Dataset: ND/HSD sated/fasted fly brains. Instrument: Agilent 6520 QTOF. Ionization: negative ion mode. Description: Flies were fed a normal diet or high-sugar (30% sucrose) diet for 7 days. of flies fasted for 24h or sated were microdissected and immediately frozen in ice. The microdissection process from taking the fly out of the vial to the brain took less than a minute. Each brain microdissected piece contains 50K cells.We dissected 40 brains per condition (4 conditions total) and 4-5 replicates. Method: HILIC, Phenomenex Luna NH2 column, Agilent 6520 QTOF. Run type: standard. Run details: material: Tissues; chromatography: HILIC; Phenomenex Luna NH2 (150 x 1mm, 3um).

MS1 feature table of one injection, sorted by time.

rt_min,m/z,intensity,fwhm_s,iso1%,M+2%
8.04,214.911,9.1e2,15,-,-
8.04,68.996,6.2e2,9,-,-
8.04,311.898,5.7e2,33,-,-
8.04,330.846,4.9e2,8,-,-
8.04,180.991,4.7e2,15,-,-
8.05,313.182,9.6e2,14,-,-
8.05,289.909,5.7e2,9,-,-
8.05,174.058,5.3e2,34,-,-
8.07,196.993,4.9e2,14,-,-
8.10,150.939,7.0e2,11,-,-
8.10,176.980,6.6e2,13,-,-
8.10,176.928,6.3e2,19,-,-
8.10,172.140,5.1e2,18,-,-
8.12,199.169,1.0e3,31,-,-
8.14,417.075,6.1e2,8,-,-
8.14,351.098,5.1e2,8,-,-
8.15,121.028,6.3e2,10,-,-
8.15,727.988,5.8e2,11,-,-
8.15,390.812,5.6e2,18,-,-
8.15,1062.020,5.5e2,86,-,-
8.17,237.080,1.2e3,17,-,-
8.17,263.044,8.6e2,12,-,-
8.17,365.887,5.4e2,29,-,-
8.19,287.913,1.1e3,16,-,-
8.19,209.068,1.1e3,84,-,-
8.19,196.904,8.3e2,17,-,-
8.19,258.922,8.2e2,10,-,-
8.19,209.930,5.8e2,6,-,-
8.20,120.037,1.1e3,77,-,-
8.20,233.043,9.3e2,9,-,-
8.22,256.235,9.0e2,65,-,-
8.24,881.019,4.7e2,10,-,-
8.25,281.244,6.9e2,11,-,-
8.25,212.076,5.8e2,10,-,-
8.25,248.045,5.7e2,23,-,-
8.25,1003.926,5.4e2,53,-,-
8.29,138.018,5.1e2,27,-,-
8.30,274.053,6.6e2,43,-,-
8.32,294.890,6.0e2,53,-,-
8.32,286.099,5.2e2,13,-,-
8.34,293.889,7.8e2,41,-,-
8.34,327.014,6.4e2,24,-,-
8.34,423.086,6.3e2,30,-,-
8.35,227.201,1.0e3,54,-,-
8.35,241.215,6.4e2,8,-,-
8.35,134.970,5.9e2,8,-,-
8.35,130.992,5.5e2,13,-,-
8.35,280.988,4.8e2,14,-,-
8.37,152.932,5.1e2,35,-,-
8.37,594.963,4.6e2,13,-,-
8.39,270.926,5.4e2,9,-,-
8.40,196.903,7.2e2,15,-,-
8.42,727.992,9.1e2,61,-,-
8.42,258.923,7.2e2,9,-,-
8.42,605.996,6.8e2,10,-,-
8.42,121.031,5.6e2,5,-,-
8.44,284.268,6.6e2,46,-,-
8.44,435.083,4.8e2,8,-,-
8.45,263.044,8.7e2,8,-,-
8.45,152.936,6.9e2,13,-,-
8.45,241.212,6.8e2,12,-,-
8.45,275.104,5.6e2,25,-,-
8.47,417.072,6.7e2,13,-,-
8.47,312.900,5.3e2,19,-,-
8.47,908.047,4.6e2,8,-,-
8.49,209.933,7.9e2,16,-,-
8.50,235.181,8.7e2,31,-,-
8.50,158.125,7.6e2,17,-,-
8.50,794.009,5.8e2,36,-,-
8.52,174.059,6.6e2,17,-,-
8.52,152.035,6.1e2,31,-,-
8.52,68.996,5.3e2,21,-,-
8.52,334.141,4.9e2,8,-,-
8.54,286.100,4.9e2,16,-,-
8.55,199.171,8.0e2,17,-,-
8.55,327.017,6.9e2,5,-,-
8.55,272.877,6.0e2,15,-,-
8.55,124.990,5.7e2,7,-,-
8.57,281.247,9.5e2,64,-,-
8.57,271.082,8.2e2,4,-,-
8.57,230.987,6.2e2,27,-,-
8.59,186.973,1.1e3,32,-,-
8.59,196.994,4.7e2,32,-,-
8.60,352.857,9.3e2,30,-,-
8.60,312.905,6.5e2,12,-,-
8.60,330.979,5.9e2,15,-,-
8.60,341.029,5.3e2,14,-,-
8.60,185.154,5.2e2,34,-,-
8.60,225.082,4.8e2,8,-,-
8.60,254.958,4.6e2,9,-,-
8.60,116.999,4.5e2,9,-,-
8.64,253.217,4.9e2,10,-,-
8.64,134.972,4.8e2,14,-,-
8.65,212.913,7.8e2,14,-,-
8.65,339.033,7.6e2,24,-,-
8.65,152.932,6.0e2,6,-,-
8.65,354.854,5.8e2,12,-,-
8.65,280.989,5.5e2,5,-,-
8.65,969.010,4.5e2,8,-,-
8.67,258.920,1.0e3,51,-,-
